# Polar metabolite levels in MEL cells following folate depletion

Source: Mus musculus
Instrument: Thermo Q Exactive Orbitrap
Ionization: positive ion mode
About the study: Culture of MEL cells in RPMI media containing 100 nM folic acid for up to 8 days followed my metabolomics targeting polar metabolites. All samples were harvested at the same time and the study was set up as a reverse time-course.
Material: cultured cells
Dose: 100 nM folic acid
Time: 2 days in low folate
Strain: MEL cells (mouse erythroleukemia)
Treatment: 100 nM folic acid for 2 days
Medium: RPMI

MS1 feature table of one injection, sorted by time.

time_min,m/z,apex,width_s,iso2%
4.90,708.512,3.1e5,292,-
4.90,234.077,3.0e5,254,-
4.90,158.090,2.3e5,17,-
4.90,103.054,2.0e5,16,-
4.90,96.081,1.7e5,231,-
4.90,391.218,1.6e5,23,-
4.90,410.174,1.3e5,12,-
4.90,620.436,1.1e5,79,-
4.90,358.295,9.8e4,22,-
4.90,86.060,9.6e4,20,-
4.90,159.169,8.1e4,33,-
4.90,718.538,7.5e4,7,-
4.90,82.014,6.9e4,33,-
4.90,257.152,6.8e4,3,-
4.90,255.087,6.0e4,12,-
4.92,140.079,2.6e5,19,-
4.92,220.077,2.0e5,17,-
4.92,167.084,1.4e5,13,-
4.92,234.145,1.2e5,54,-
4.92,198.096,1.0e5,12,-
4.92,570.457,1.0e5,42,-
4.92,168.090,1.0e5,17,-
4.92,780.552,9.1e4,20,-
4.92,149.013,8.7e4,39,-
4.92,331.197,8.0e4,42,-
4.92,414.246,6.9e4,9,-
4.92,461.273,6.8e4,10,-
4.92,340.268,6.2e4,16,-
4.92,255.145,6.1e4,6,-
4.92,84.509,6.0e4,9,-
4.92,299.054,6.0e4,9,-
4.95,125.071,5.3e5,20,-
4.95,178.118,1.8e5,16,-
4.95,250.051,8.4e4,25,-
4.95,129.110,8.1e4,13,-
4.95,208.064,7.9e4,7,-
4.95,550.629,7.5e4,77,-
4.95,262.144,6.9e4,4,-
4.95,238.180,6.8e4,32,-
4.95,180.102,6.4e4,9,-
4.95,383.217,6.4e4,17,-
4.95,335.192,2.2e5,60,-
4.97,166.094,2.2e5,13,-
4.97,169.084,2.1e5,16,-
4.97,175.116,1.8e5,16,-
4.97,198.113,9.5e4,155,-
4.97,125.082,9.4e4,95,-
4.97,346.259,7.2e4,64,-
4.97,176.050,7.2e4,13,-
4.98,254.125,5.6e5,18,-
5.00,253.117,3.6e5,19,-
5.00,647.458,1.6e5,225,-
5.00,206.066,1.1e5,106,-
5.00,811.668,7.6e4,16,-
5.00,270.119,2.3e5,19,-
5.02,227.175,1.1e5,256,-
5.02,269.135,1.1e5,16,-
5.02,705.525,7.6e4,13,-
5.02,255.207,6.9e4,14,-
5.02,614.483,6.8e4,16,-
5.02,260.185,6.1e4,16,-
5.04,204.087,2.4e5,25,-
5.04,212.149,1.1e5,23,-
5.04,809.587,7.5e4,20,-
5.04,203.184,6.0e4,29,-
5.07,176.122,1.0e5,6,-
5.07,189.073,8.5e4,22,-
5.09,183.149,1.6e5,150,-
5.09,155.056,9.8e4,19,-
5.09,360.977,7.1e4,29,-
5.12,184.133,6.6e4,35,-
5.12,718.537,5.9e4,18,-
5.14,186.149,1.3e5,242,-
5.14,160.153,9.0e4,38,-
5.14,180.102,6.9e4,13,-
5.14,228.142,6.6e4,20,-
5.17,125.107,7.7e4,29,-
5.17,178.072,6.4e4,10,-
5.19,364.136,1.1e5,45,-
5.24,155.081,1.1e5,32,-
5.24,247.166,9.5e4,127,-
5.24,168.066,9.1e4,31,-
5.24,164.067,6.0e4,7,-
5.26,127.123,1.0e5,23,-
5.26,172.097,6.6e4,22,-
5.26,143.040,6.3e4,26,-
5.26,139.018,6.1e4,23,-
5.27,455.188,1.8e5,12,-
5.29,137.046,6.6e5,20,-
5.29,228.098,6.5e5,23,-
5.29,120.102,1.6e5,12,-
5.29,334.222,1.5e5,27,-
5.29,174.040,7.1e4,26,-
5.29,117.139,6.7e4,23,-
5.31,187.120,1.8e5,16,-
5.31,182.103,9.1e4,17,-
5.31,247.092,6.5e4,12,-
5.34,144.927,1.2e5,43,-
5.34,114.055,7.0e4,28,-
5.36,83.060,8.2e4,55,-
